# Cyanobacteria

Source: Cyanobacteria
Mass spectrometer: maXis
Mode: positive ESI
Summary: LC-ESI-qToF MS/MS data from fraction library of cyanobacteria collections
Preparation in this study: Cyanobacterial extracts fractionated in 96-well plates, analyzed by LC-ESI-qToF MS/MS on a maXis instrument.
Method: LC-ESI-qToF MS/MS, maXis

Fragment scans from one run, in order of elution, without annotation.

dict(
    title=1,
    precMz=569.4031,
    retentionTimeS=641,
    masses=[157.178, 159.041, 175.194, 207.227, 226.220, 227.059, 228.064, 246.741, 295.079, 363.099, 414.113, 417.446, 431.118, 432.129, 457.476, 468.719, 489.377, 566.858],
    heights=[9, 16, 9, 9, 9, 81, 14, 10, 30, 100, 11, 12, 71, 14, 11, 10, 9, 10]
)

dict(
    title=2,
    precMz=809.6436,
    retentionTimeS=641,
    masses=[64.961, 159.046, 175.036, 227.050, 227.059, 263.248, 278.945, 307.034, 363.097, 509.024, 525.592, 526.598, 541.160, 568.702, 647.878, 729.130, 752.820, 807.981],
    heights=[34, 29, 26, 27, 26, 27, 25, 31, 25, 28, 100, 77, 27, 26, 33, 24, 29, 94]
)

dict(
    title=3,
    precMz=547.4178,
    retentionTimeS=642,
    masses=[163.020, 165.111, 193.107, 194.111, 205.183, 227.058, 270.854, 279.344, 305.283, 306.290, 323.303, 419.425, 488.998, 527.662, 532.649, 544.799, 545.637, 545.783],
    heights=[9, 8, 48, 8, 8, 10, 6, 6, 100, 22, 27, 8, 7, 7, 7, 7, 15, 9]
)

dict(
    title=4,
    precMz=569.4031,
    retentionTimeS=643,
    masses=[159.038, 226.082, 227.058, 295.080, 363.096, 364.102, 365.114, 387.306, 389.039, 431.116, 432.117, 433.115, 433.413, 457.480, 458.470, 522.818, 527.065, 567.882],
    heights=[20, 9, 79, 33, 100, 10, 9, 11, 9, 39, 11, 8, 8, 14, 13, 11, 9, 12]
)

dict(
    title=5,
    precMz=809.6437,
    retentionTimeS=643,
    masses=[185.127, 195.095, 227.057, 228.062, 261.274, 263.256, 308.276, 353.070, 441.515, 457.480, 523.573, 525.593, 526.597, 569.666, 610.068, 764.833, 788.262, 807.974],
    heights=[37, 29, 69, 29, 33, 37, 34, 33, 35, 31, 35, 53, 37, 31, 32, 31, 37, 100]
)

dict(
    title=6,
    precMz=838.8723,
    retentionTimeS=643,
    masses=[159.035, 227.058, 295.078, 363.104, 431.121, 432.135, 536.675, 567.150, 569.189, 586.740, 635.177, 703.198, 771.194, 792.415, 813.139, 835.951, 835.997, 837.023],
    heights=[19, 100, 28, 21, 11, 10, 10, 21, 9, 9, 19, 16, 14, 10, 11, 15, 14, 10]
)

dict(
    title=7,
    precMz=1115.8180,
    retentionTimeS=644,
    masses=[91.022, 227.059, 228.056, 243.052, 249.265, 270.112, 299.019, 431.124, 457.478, 509.294, 567.161, 569.654, 570.659, 571.658, 572.656, 631.567, 881.266, 1018.322],
    heights=[4, 7, 4, 4, 5, 3, 5, 6, 11, 4, 8, 100, 37, 9, 4, 4, 4, 4]
)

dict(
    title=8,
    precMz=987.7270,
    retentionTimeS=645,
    masses=[227.056, 315.301, 363.101, 431.119, 439.491, 440.503, 441.510, 442.506, 443.517, 458.074, 466.760, 482.549, 569.658, 570.664, 608.542, 662.550, 941.023, 986.109],
    heights=[16, 11, 16, 8, 9, 10, 100, 45, 11, 6, 10, 7, 78, 24, 7, 6, 7, 7]
)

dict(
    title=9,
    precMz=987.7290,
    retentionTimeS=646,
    masses=[159.007, 201.829, 227.011, 315.234, 363.015, 411.880, 439.246, 441.403, 442.405, 443.413, 457.361, 459.417, 516.870, 569.520, 570.522, 571.532, 809.794, 825.005],
    heights=[14, 10, 22, 10, 17, 9, 9, 100, 52, 13, 11, 16, 10, 78, 27, 12, 10, 10]
)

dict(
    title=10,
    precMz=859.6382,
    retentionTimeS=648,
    masses=[175.999, 205.034, 216.978, 227.002, 330.136, 388.945, 441.404, 442.330, 442.406, 442.493, 494.678, 569.521, 635.044, 660.962, 719.894, 728.983, 844.639, 855.958],
    heights=[9, 10, 8, 22, 7, 11, 100, 7, 33, 7, 7, 7, 7, 12, 8, 7, 8, 7]
)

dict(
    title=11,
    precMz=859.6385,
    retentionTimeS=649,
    masses=[85.020, 113.147, 214.210, 226.998, 252.935, 295.009, 320.948, 438.189, 441.401, 441.475, 442.408, 443.408, 444.415, 535.368, 558.994, 593.051, 660.960, 805.941],
    heights=[4, 4, 4, 10, 4, 4, 5, 4, 100, 4, 19, 8, 5, 4, 4, 4, 4, 4]
)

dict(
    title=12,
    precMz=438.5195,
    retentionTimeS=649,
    masses=[104.940, 185.932, 216.972, 241.760, 253.937, 301.250, 307.204, 315.234, 315.257, 331.914, 371.253, 413.795, 435.535],
    heights=[59, 59, 58, 53, 62, 80, 62, 45, 100, 73, 80, 65, 62]
)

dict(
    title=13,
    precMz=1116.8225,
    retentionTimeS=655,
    masses=[227.062, 286.832, 362.230, 369.331, 443.501, 567.157, 569.648, 570.665, 571.664, 572.642, 689.451, 698.892, 809.989, 909.979, 1000.295, 1045.269, 1062.253, 1111.105],
    heights=[15, 8, 8, 8, 10, 14, 100, 21, 14, 11, 10, 9, 12, 13, 8, 8, 9, 10]
)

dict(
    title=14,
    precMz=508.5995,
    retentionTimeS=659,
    masses=[227.055, 233.964, 277.919, 295.152, 298.021, 334.076, 373.377, 375.111, 398.448, 441.176, 441.506, 442.507, 443.511, 444.460, 470.018, 505.546, 506.310, 506.561],
    heights=[21, 16, 18, 18, 20, 18, 24, 17, 17, 18, 100, 17, 19, 19, 17, 20, 20, 20]
)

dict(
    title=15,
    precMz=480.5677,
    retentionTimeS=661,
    masses=[204.790, 227.057, 252.001, 267.016, 267.211, 341.121, 350.987, 432.330, 441.418, 441.503, 441.690, 442.125, 442.509, 443.504, 445.997, 477.532, 477.566, 478.550],
    heights=[4, 5, 4, 5, 7, 6, 5, 5, 5, 100, 9, 6, 29, 10, 5, 5, 5, 7]
)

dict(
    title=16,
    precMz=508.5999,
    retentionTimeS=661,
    masses=[159.036, 227.065, 235.236, 303.213, 336.829, 371.341, 396.122, 425.157, 441.505, 442.513, 443.511, 464.771, 465.453, 475.528, 492.768, 505.539, 506.570],
    heights=[11, 8, 9, 8, 9, 9, 8, 8, 100, 15, 9, 9, 10, 13, 7, 8, 9]
)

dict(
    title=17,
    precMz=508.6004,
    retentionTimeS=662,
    masses=[152.842, 231.840, 249.920, 306.243, 306.958, 317.081, 349.395, 398.285, 439.241, 441.398, 442.390, 453.890, 494.660, 504.931, 505.415, 506.439, 506.680],
    heights=[19, 14, 11, 14, 12, 15, 17, 12, 9, 100, 31, 13, 15, 19, 12, 14, 15]
)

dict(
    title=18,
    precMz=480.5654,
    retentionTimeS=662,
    masses=[170.186, 189.047, 308.680, 312.314, 315.231, 342.859, 346.036, 356.110, 367.996, 418.702, 426.362, 432.450, 441.401, 441.813, 442.399, 443.412, 453.418, 478.526],
    heights=[5, 7, 6, 6, 6, 5, 5, 6, 9, 8, 5, 5, 100, 5, 23, 9, 5, 5]
)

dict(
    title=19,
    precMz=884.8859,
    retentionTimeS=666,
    masses=[227.003, 515.363, 531.362, 532.369, 533.373, 536.370, 548.373, 549.375, 550.382, 559.369, 590.370, 591.399, 592.405, 593.405, 608.403, 609.415, 610.419, 871.788],
    heights=[15, 9, 35, 22, 11, 14, 9, 38, 9, 12, 9, 90, 56, 16, 27, 100, 26, 9]
)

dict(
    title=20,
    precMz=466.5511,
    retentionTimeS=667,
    masses=[107.876, 149.056, 150.067, 216.977, 227.005, 248.052, 273.790, 318.118, 328.928, 352.888, 370.859, 396.857, 420.421, 421.915, 452.538, 463.422, 464.348, 465.025],
    heights=[42, 100, 45, 41, 88, 45, 55, 42, 50, 84, 56, 41, 41, 50, 51, 53, 95, 45]
)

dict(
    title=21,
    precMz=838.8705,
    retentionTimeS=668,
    masses=[158.965, 197.973, 226.952, 227.002, 294.944, 362.925, 430.914, 441.298, 498.919, 564.848, 566.888, 607.744, 702.866, 770.852, 835.625, 836.580, 836.627, 837.065],
    heights=[11, 9, 100, 8, 8, 9, 17, 8, 8, 8, 16, 8, 19, 14, 24, 18, 17, 8]
)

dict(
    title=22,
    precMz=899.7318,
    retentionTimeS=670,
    masses=[226.950, 349.193, 352.799, 362.922, 480.549, 503.247, 538.254, 564.276, 565.245, 606.271, 607.251, 624.242, 625.267, 626.271, 730.590, 828.828, 885.552, 897.564],
    heights=[19, 19, 17, 30, 39, 39, 100, 20, 26, 18, 18, 19, 50, 28, 16, 16, 18, 16]
)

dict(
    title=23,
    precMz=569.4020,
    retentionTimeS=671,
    masses=[87.991, 158.999, 171.156, 177.161, 227.005, 295.009, 348.351, 363.011, 364.016, 387.353, 431.016, 433.017, 457.367, 500.015, 566.747, 567.037, 567.372, 567.466],
    heights=[9, 39, 11, 10, 98, 26, 9, 100, 13, 12, 67, 10, 15, 11, 10, 11, 10, 11]
)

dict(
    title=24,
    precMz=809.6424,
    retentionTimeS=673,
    masses=[97.052, 146.103, 146.147, 185.093, 227.002, 266.019, 389.282, 430.998, 441.401, 462.932, 498.455, 499.010, 502.130, 525.457, 526.464, 751.204, 756.369, 807.753],
    heights=[11, 10, 9, 9, 30, 10, 9, 13, 15, 12, 14, 16, 10, 100, 21, 10, 10, 23]
)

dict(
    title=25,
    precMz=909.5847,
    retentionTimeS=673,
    masses=[227.002, 363.012, 494.682, 495.684, 511.367, 537.348, 538.354, 539.360, 555.365, 581.352, 582.354, 587.401, 613.389, 631.394, 632.401, 703.031, 771.036, 907.770],
    heights=[43, 27, 100, 39, 15, 62, 23, 23, 61, 33, 23, 34, 20, 73, 34, 19, 15, 23]
)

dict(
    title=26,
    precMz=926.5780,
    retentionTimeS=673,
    masses=[227.002, 295.005, 363.004, 503.368, 508.693, 508.736, 566.416, 593.416, 594.422, 606.377, 607.392, 653.450, 654.453, 799.752, 843.733, 872.765, 885.759, 886.771],
    heights=[19, 17, 13, 18, 15, 13, 21, 45, 18, 15, 54, 81, 33, 27, 14, 14, 100, 64]
)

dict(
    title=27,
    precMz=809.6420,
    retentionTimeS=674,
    masses=[125.098, 155.180, 226.957, 252.871, 267.263, 374.132, 497.319, 525.336, 526.345, 526.395, 545.307, 625.775, 667.363, 679.438, 681.339, 681.428, 807.533, 807.601],
    heights=[15, 15, 25, 17, 25, 16, 27, 100, 40, 14, 14, 14, 14, 15, 14, 15, 17, 14]
)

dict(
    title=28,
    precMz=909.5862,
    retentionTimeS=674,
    masses=[158.968, 226.950, 494.565, 495.568, 537.222, 538.227, 555.229, 569.241, 581.221, 582.234, 587.256, 613.243, 614.241, 631.246, 632.252, 634.878, 770.843, 905.554],
    heights=[25, 100, 91, 95, 86, 46, 55, 29, 72, 27, 42, 28, 26, 58, 37, 27, 31, 29]
)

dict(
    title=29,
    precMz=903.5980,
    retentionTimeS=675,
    masses=[226.949, 430.917, 481.560, 521.251, 537.239, 538.251, 540.252, 547.237, 565.244, 566.241, 606.313, 607.255, 625.272, 631.252, 634.886, 702.860, 836.663, 900.707],
    heights=[100, 49, 39, 49, 52, 55, 32, 30, 51, 34, 35, 72, 86, 35, 29, 43, 61, 70]
)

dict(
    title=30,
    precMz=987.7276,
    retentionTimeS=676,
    masses=[134.107, 226.948, 353.365, 362.927, 430.913, 440.765, 441.294, 442.299, 443.190, 443.303, 457.253, 459.292, 569.380, 570.381, 571.390, 584.380, 855.879, 984.698],
    heights=[8, 17, 8, 13, 13, 8, 100, 22, 8, 8, 18, 12, 56, 31, 8, 9, 8, 8]
)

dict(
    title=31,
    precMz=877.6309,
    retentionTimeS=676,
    masses=[226.948, 253.873, 261.094, 339.254, 362.923, 454.822, 525.334, 526.336, 536.240, 542.767, 566.343, 594.285, 608.874, 785.820, 809.464, 809.611, 810.620, 811.603],
    heights=[10, 7, 7, 8, 10, 7, 10, 11, 7, 7, 7, 7, 9, 8, 7, 100, 38, 29]
)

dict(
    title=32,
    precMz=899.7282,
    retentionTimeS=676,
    masses=[226.953, 503.235, 520.245, 537.256, 538.255, 539.256, 547.241, 548.233, 565.245, 579.252, 581.280, 607.254, 624.266, 625.262, 626.265, 644.456, 835.633, 885.547],
    heights=[55, 47, 31, 64, 71, 35, 32, 33, 94, 35, 36, 46, 41, 100, 38, 35, 67, 33]
)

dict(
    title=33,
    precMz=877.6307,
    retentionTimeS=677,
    masses=[201.002, 227.003, 317.279, 390.933, 443.439, 455.441, 461.378, 525.457, 526.448, 573.355, 739.930, 797.591, 809.802, 810.799, 811.753, 811.804, 812.792, 875.855],
    heights=[10, 15, 9, 10, 10, 12, 11, 26, 15, 14, 11, 14, 100, 33, 15, 15, 10, 13]
)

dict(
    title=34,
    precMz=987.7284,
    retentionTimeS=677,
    masses=[159.003, 227.002, 311.196, 316.227, 325.322, 336.306, 345.210, 368.243, 433.406, 441.400, 442.401, 457.338, 569.508, 570.512, 571.511, 713.794, 984.869, 985.836],
    heights=[5, 16, 5, 5, 6, 5, 5, 5, 5, 100, 25, 6, 32, 22, 8, 6, 5, 7]
)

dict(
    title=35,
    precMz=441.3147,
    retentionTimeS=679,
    masses=[135.118, 203.060, 217.238, 227.054, 315.300, 316.306, 350.038, 371.330, 377.115, 389.388, 397.376, 407.798, 428.671, 438.512, 438.705, 438.788, 438.850, 439.708],
    heights=[4, 5, 3, 7, 9, 3, 4, 7, 4, 4, 4, 3, 4, 9, 100, 6, 5, 76]
)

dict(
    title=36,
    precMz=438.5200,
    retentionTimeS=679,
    masses=[118.057, 181.057, 237.018, 306.778, 337.057, 344.270, 350.858, 384.161, 406.400],
    heights=[100, 92, 90, 90, 71, 69, 88, 78, 76]
)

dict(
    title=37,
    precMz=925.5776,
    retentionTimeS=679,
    masses=[227.059, 363.098, 477.486, 503.477, 520.491, 521.494, 547.489, 565.508, 566.555, 593.553, 606.526, 607.536, 608.556, 653.602, 799.929, 885.965, 887.000, 922.464],
    heights=[26, 29, 26, 96, 33, 28, 24, 80, 50, 100, 32, 84, 25, 79, 25, 44, 24, 26]
)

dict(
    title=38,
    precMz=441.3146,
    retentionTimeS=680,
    masses=[136.021, 158.994, 183.210, 227.006, 237.214, 249.189, 307.973, 315.227, 318.145, 328.673, 406.815, 419.801, 437.872, 438.376, 438.668, 438.885, 439.382, 439.727],
    heights=[27, 54, 26, 42, 26, 24, 25, 100, 30, 32, 25, 26, 28, 26, 29, 30, 32, 26]
)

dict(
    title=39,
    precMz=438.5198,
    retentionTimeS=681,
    masses=[251.176, 299.301, 314.915, 350.817, 364.345, 371.242, 400.289, 414.499, 436.389],
    heights=[92, 100, 84, 90, 92, 88, 76, 74, 68]
)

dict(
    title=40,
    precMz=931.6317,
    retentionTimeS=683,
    masses=[503.477, 521.497, 565.507, 566.512, 566.546, 593.551, 594.556, 595.557, 606.528, 607.535, 608.540, 653.599, 654.604, 799.918, 800.927, 843.930, 885.965, 886.968],
    heights=[32, 13, 100, 26, 27, 80, 40, 16, 32, 49, 23, 67, 34, 16, 16, 13, 36, 24]
)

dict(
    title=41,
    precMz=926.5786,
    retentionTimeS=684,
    masses=[503.477, 520.487, 521.495, 547.485, 565.508, 566.544, 579.524, 593.550, 594.559, 606.526, 607.537, 608.538, 653.599, 654.604, 799.921, 843.940, 872.973, 885.965],
    heights=[58, 12, 28, 19, 100, 38, 12, 72, 24, 38, 94, 14, 93, 25, 29, 17, 12, 47]
)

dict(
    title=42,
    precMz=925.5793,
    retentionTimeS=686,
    masses=[226.949, 430.897, 477.258, 503.244, 521.255, 564.225, 565.242, 566.288, 593.276, 594.280, 606.244, 607.254, 647.250, 653.294, 799.553, 843.538, 871.574, 885.551],
    heights=[12, 12, 13, 39, 27, 25, 100, 46, 81, 23, 25, 40, 27, 59, 34, 12, 12, 41]
)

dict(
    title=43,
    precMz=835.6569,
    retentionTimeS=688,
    masses=[121.127, 159.086, 159.999, 227.001, 243.128, 431.001, 462.122, 494.667, 539.484, 553.515, 567.020, 660.986, 667.578, 703.028, 771.026, 831.769, 832.779, 833.803],
    heights=[10, 10, 10, 100, 9, 20, 10, 9, 12, 10, 33, 9, 11, 21, 10, 13, 12, 36]
)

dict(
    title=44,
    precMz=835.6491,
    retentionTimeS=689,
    masses=[145.115, 227.056, 228.060, 328.777, 363.087, 431.114, 457.497, 499.129, 521.545, 539.599, 540.604, 553.531, 567.154, 635.169, 703.177, 831.956, 832.961, 833.982],
    heights=[15, 100, 14, 12, 13, 30, 11, 17, 13, 18, 12, 21, 24, 36, 25, 14, 20, 14]
)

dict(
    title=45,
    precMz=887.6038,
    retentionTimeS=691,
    masses=[466.750, 515.478, 531.482, 532.492, 549.506, 550.513, 559.492, 560.494, 561.493, 591.533, 592.539, 593.545, 608.547, 609.549, 610.558, 869.963, 870.962, 885.953],
    heights=[7, 9, 26, 6, 23, 12, 23, 7, 7, 100, 43, 17, 22, 60, 27, 21, 11, 7]
)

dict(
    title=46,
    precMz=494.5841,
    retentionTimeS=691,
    masses=[146.101, 157.016, 159.038, 221.804, 227.054, 256.867, 274.931, 293.036, 320.752, 338.392, 363.099, 425.199, 451.988, 453.993, 459.720, 469.241, 490.285, 492.781],
    heights=[18, 21, 50, 30, 100, 25, 19, 24, 19, 25, 29, 23, 25, 20, 22, 20, 30, 49]
)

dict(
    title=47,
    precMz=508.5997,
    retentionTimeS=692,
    masses=[184.974, 274.922, 318.938, 396.144, 396.425, 408.982, 427.704, 431.467, 439.342, 439.439, 441.048, 441.502, 442.506, 452.002, 464.734, 466.491, 492.785, 506.794],
    heights=[25, 25, 29, 46, 34, 27, 25, 29, 32, 24, 25, 100, 40, 29, 25, 34, 31, 26]
)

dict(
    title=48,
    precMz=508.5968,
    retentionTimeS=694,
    masses=[159.035, 227.052, 275.238, 293.909, 305.033, 332.783, 374.147, 393.476, 395.897, 432.107, 439.343, 441.501, 442.502, 469.668, 488.039, 505.115, 505.571, 506.799],
    heights=[17, 31, 13, 14, 14, 19, 14, 13, 14, 14, 22, 100, 27, 15, 13, 16, 24, 27]
)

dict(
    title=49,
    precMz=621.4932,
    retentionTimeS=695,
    masses=[159.030, 223.228, 227.056, 235.239, 291.330, 351.371, 394.447, 407.479, 482.770, 507.590, 510.585, 541.580, 586.643, 587.898, 603.727, 618.698, 619.720, 619.794],
    heights=[43, 45, 100, 41, 45, 51, 63, 47, 41, 43, 45, 54, 45, 49, 59, 69, 73, 63]
)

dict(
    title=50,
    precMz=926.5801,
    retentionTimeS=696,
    masses=[503.477, 521.490, 547.492, 565.505, 566.543, 579.521, 593.550, 594.554, 606.524, 607.534, 647.568, 653.597, 654.598, 799.916, 800.921, 843.927, 885.959, 886.962],
    heights=[26, 17, 12, 100, 31, 10, 81, 20, 26, 63, 10, 49, 20, 25, 12, 13, 31, 13]
)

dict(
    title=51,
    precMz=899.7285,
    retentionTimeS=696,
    masses=[227.052, 228.056, 460.443, 460.522, 499.133, 503.472, 520.473, 521.495, 538.505, 547.492, 565.504, 606.546, 607.534, 608.529, 625.551, 643.753, 883.988, 885.944],
    heights=[64, 51, 36, 35, 44, 38, 40, 45, 97, 38, 46, 50, 95, 100, 92, 63, 36, 60]
)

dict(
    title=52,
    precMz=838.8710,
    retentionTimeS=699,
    masses=[104.083, 159.036, 227.055, 228.048, 300.107, 363.089, 431.115, 446.471, 499.473, 503.467, 527.362, 567.151, 635.165, 703.184, 756.857, 836.005, 836.990, 837.007],
    heights=[8, 15, 100, 9, 8, 12, 14, 8, 8, 8, 9, 26, 16, 31, 8, 14, 10, 14]
)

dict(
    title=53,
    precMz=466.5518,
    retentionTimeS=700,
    masses=[159.031, 193.169, 227.050, 242.192, 252.993, 256.791, 275.288, 326.264, 464.746],
    heights=[79, 87, 83, 85, 85, 85, 75, 87, 100]
)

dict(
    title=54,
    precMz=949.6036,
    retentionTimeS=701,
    masses=[227.052, 235.809, 441.497, 442.515, 447.088, 471.008, 517.522, 535.516, 615.527, 629.535, 630.527, 671.578, 674.572, 676.600, 707.629, 809.980, 946.064, 948.010],
    heights=[40, 22, 82, 29, 26, 23, 23, 30, 30, 100, 27, 21, 28, 29, 34, 25, 21, 24]
)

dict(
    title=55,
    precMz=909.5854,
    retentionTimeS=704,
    masses=[227.054, 363.091, 494.792, 495.799, 499.131, 537.468, 538.474, 555.488, 556.485, 567.151, 581.479, 582.479, 587.525, 613.517, 631.538, 632.543, 703.190, 907.965],
    heights=[58, 28, 30, 22, 29, 83, 25, 37, 35, 40, 45, 23, 31, 33, 100, 51, 26, 26]
)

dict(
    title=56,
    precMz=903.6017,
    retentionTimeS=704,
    masses=[159.035, 227.054, 295.066, 363.088, 537.469, 555.485, 565.502, 575.522, 581.472, 587.535, 605.549, 606.562, 623.555, 625.545, 631.538, 635.166, 836.007, 901.990],
    heights=[26, 90, 27, 51, 61, 25, 37, 28, 26, 37, 44, 35, 27, 35, 100, 35, 26, 56]
)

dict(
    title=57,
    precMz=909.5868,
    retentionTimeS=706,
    masses=[227.001, 363.016, 431.005, 537.345, 538.340, 541.383, 542.384, 555.359, 556.358, 581.345, 587.396, 588.397, 613.382, 631.393, 632.400, 633.387, 635.024, 703.019],
    heights=[86, 29, 16, 73, 28, 23, 17, 47, 24, 48, 27, 24, 46, 100, 44, 26, 20, 17]
)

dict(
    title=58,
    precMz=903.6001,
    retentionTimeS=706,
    masses=[227.001, 431.008, 503.356, 520.358, 521.362, 537.352, 555.362, 565.377, 566.376, 575.361, 587.396, 605.409, 606.412, 607.390, 625.416, 631.394, 635.028, 703.015],
    heights=[100, 33, 22, 33, 35, 44, 26, 22, 26, 22, 28, 25, 21, 21, 31, 63, 26, 25]
)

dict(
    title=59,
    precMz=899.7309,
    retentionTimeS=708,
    masses=[159.007, 227.001, 519.356, 520.366, 537.369, 538.376, 565.378, 566.376, 592.404, 605.421, 606.424, 607.395, 624.413, 625.409, 635.424, 661.444, 703.501, 897.774],
    heights=[58, 77, 85, 88, 67, 74, 77, 56, 83, 86, 67, 94, 80, 100, 56, 92, 56, 57]
)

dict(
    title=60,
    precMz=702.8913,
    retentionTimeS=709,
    masses=[159.035, 227.054, 295.079, 325.851, 363.090, 364.088, 431.109, 432.118, 433.114, 499.132, 500.131, 567.150, 569.640, 570.644, 635.159, 699.299, 700.302, 702.886],
    heights=[10, 31, 5, 3, 21, 3, 100, 6, 4, 22, 5, 22, 8, 3, 4, 4, 4, 5]
)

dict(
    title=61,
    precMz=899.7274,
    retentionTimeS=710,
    masses=[227.052, 431.100, 479.453, 492.472, 520.484, 521.483, 533.503, 538.498, 605.553, 606.558, 607.522, 608.525, 623.573, 624.570, 625.554, 626.553, 643.764, 885.939],
    heights=[45, 27, 29, 59, 100, 38, 49, 52, 54, 38, 63, 29, 27, 30, 71, 28, 38, 33]
)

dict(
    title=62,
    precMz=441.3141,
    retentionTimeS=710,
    masses=[217.019, 226.862, 227.051, 254.196, 272.318, 292.067, 371.335, 372.338, 438.491, 438.700, 439.423, 439.706],
    heights=[12, 13, 12, 12, 11, 10, 23, 11, 7, 100, 12, 100]
)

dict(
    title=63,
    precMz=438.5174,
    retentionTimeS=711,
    masses=[165.076, 169.088, 265.138, 295.075, 295.233, 305.118, 330.099, 381.735, 389.370, 407.674, 436.402],
    heights=[95, 73, 78, 89, 80, 75, 67, 98, 100, 93, 75]
)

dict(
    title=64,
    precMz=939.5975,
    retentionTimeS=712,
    masses=[227.056, 431.108, 514.474, 537.475, 538.488, 557.504, 558.508, 573.513, 574.516, 601.512, 629.526, 630.536, 632.529, 659.572, 661.570, 661.658, 662.562, 938.008],
    heights=[41, 18, 21, 26, 17, 29, 14, 80, 31, 16, 100, 54, 16, 24, 78, 20, 21, 17]
)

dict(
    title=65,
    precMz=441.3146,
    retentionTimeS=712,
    masses=[227.056, 306.275, 309.163, 314.938, 315.302, 368.053, 371.338, 372.389, 402.176, 438.466, 438.704, 438.762, 438.832, 439.493, 439.708],
    heights=[16, 17, 13, 15, 17, 13, 11, 16, 13, 13, 100, 13, 15, 17, 42]
)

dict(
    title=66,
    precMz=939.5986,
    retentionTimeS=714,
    masses=[227.055, 363.095, 431.112, 499.130, 501.454, 557.501, 573.512, 574.514, 575.518, 629.528, 630.538, 635.172, 660.589, 661.571, 661.651, 703.190, 771.211, 938.015],
    heights=[69, 25, 25, 22, 25, 18, 100, 31, 18, 80, 38, 32, 19, 74, 18, 21, 23, 42]
)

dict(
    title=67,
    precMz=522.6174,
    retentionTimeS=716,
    masses=[128.120, 133.159, 169.182, 188.237, 217.014, 267.332, 271.006, 312.315, 318.051, 321.012, 322.022, 375.029, 389.038, 398.976, 457.043, 494.503, 519.538, 520.821],
    heights=[29, 33, 30, 23, 43, 24, 29, 24, 30, 42, 32, 35, 49, 24, 32, 24, 26, 100]
)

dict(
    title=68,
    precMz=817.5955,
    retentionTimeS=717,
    masses=[65.930, 159.032, 227.054, 313.380, 389.028, 424.396, 431.107, 465.440, 494.576, 524.193, 537.503, 538.506, 539.510, 540.513, 541.520, 644.745, 683.133, 775.630],
    heights=[4, 8, 8, 4, 4, 5, 6, 6, 4, 4, 6, 48, 100, 63, 8, 4, 4, 5]
)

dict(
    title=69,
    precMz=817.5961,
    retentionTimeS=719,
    masses=[146.185, 159.083, 227.053, 291.340, 363.085, 465.456, 496.506, 516.127, 538.502, 539.424, 539.512, 540.516, 541.514, 794.955, 815.138, 815.337, 815.433, 816.013],
    heights=[4, 4, 10, 3, 4, 3, 4, 4, 47, 4, 100, 38, 10, 4, 4, 4, 3, 3]
)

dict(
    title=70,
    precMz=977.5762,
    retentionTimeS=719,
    masses=[159.035, 227.055, 295.071, 363.095, 427.484, 431.110, 567.151, 593.482, 631.544, 632.546, 703.190, 771.205, 839.223, 871.908, 872.901, 909.920, 910.981, 931.981],
    heights=[17, 100, 16, 29, 16, 26, 14, 17, 23, 15, 45, 23, 15, 16, 14, 19, 26, 19]
)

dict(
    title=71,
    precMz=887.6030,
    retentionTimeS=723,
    masses=[531.365, 532.361, 536.369, 548.370, 549.378, 550.385, 551.381, 559.364, 560.369, 591.400, 592.403, 593.407, 608.408, 609.414, 610.417, 611.430, 869.758, 870.758],
    heights=[22, 8, 7, 8, 24, 8, 6, 11, 9, 67, 35, 7, 29, 100, 37, 11, 12, 11]
)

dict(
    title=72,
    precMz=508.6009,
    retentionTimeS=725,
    masses=[158.994, 218.981, 256.324, 257.322, 262.928, 307.984, 324.235, 374.967, 379.316, 389.255, 391.162, 440.268, 442.404, 443.385, 452.406, 471.218, 481.362, 508.595],
    heights=[79, 83, 79, 96, 85, 100, 96, 96, 89, 98, 100, 87, 81, 92, 89, 85, 98, 85]
)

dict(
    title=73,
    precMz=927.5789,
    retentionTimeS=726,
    masses=[477.495, 503.477, 504.474, 520.484, 521.493, 565.502, 566.515, 593.549, 594.555, 606.528, 607.533, 608.540, 609.607, 653.596, 654.597, 799.914, 885.961, 925.976],
    heights=[10, 36, 13, 15, 30, 79, 36, 100, 26, 20, 35, 14, 12, 96, 22, 13, 19, 12]
)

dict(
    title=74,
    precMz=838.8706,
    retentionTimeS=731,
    masses=[159.001, 226.967, 227.004, 295.006, 363.012, 431.013, 432.020, 441.390, 499.011, 517.370, 567.021, 568.018, 635.028, 703.025, 704.022, 771.034, 835.806, 837.112],
    heights=[18, 7, 100, 14, 34, 40, 11, 9, 14, 7, 86, 11, 28, 55, 18, 27, 7, 7]
)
